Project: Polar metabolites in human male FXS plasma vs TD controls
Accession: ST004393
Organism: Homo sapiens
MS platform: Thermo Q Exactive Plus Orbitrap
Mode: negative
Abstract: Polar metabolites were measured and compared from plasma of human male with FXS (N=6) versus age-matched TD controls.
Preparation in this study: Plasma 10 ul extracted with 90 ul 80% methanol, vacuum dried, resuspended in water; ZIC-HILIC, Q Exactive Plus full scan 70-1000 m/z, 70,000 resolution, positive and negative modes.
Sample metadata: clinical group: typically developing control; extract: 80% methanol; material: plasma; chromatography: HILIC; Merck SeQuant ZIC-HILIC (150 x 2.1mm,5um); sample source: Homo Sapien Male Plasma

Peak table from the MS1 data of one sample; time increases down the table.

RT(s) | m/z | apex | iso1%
365 | 102.018 | 1.6e5 | -
365 | 136.039 | 1.3e5 | -
365 | 158.081 | 1.0e5 | -
365 | 225.024 | 9.1e4 | -
365 | 212.057 | 8.2e4 | -
365 | 217.072 | 7.5e4 | -
365 | 154.050 | 7.5e4 | -
365 | 178.072 | 7.1e4 | -
367 | 110.975 | 2.8e5 | -
367 | 185.111 | 1.2e5 | -
367 | 99.044 | 1.0e5 | -
368 | 301.005 | 7.4e5 | 9
368 | 199.037 | 7.0e5 | 8
368 | 116.927 | 4.2e5 | -
368 | 339.200 | 4.0e5 | -
368 | 157.061 | 2.9e5 | -
368 | 83.012 | 2.7e5 | -
368 | 241.038 | 1.6e5 | -
368 | 197.082 | 1.1e5 | -
368 | 209.066 | 1.1e5 | -
368 | 217.108 | 8.3e4 | -
368 | 360.972 | 7.4e4 | -
368 | 103.014 | 7.4e4 | -
369 | 185.042 | 2.7e5 | -
369 | 127.039 | 1.0e5 | -
369 | 95.012 | 9.6e4 | -
369 | 144.995 | 8.8e4 | -
369 | 168.049 | 7.5e4 | -
371 | 297.153 | 3.8e5 | 21
371 | 265.148 | 3.5e5 | -
371 | 201.034 | 2.7e5 | -
371 | 135.011 | 1.8e5 | -
371 | 326.188 | 1.7e5 | 12
371 | 136.990 | 1.3e5 | -
371 | 222.098 | 1.1e5 | -
371 | 225.036 | 1.1e5 | -
371 | 277.015 | 9.3e4 | -
371 | 144.044 | 7.1e4 | -
372 | 157.024 | 1.5e5 | -
372 | 133.991 | 1.0e5 | -
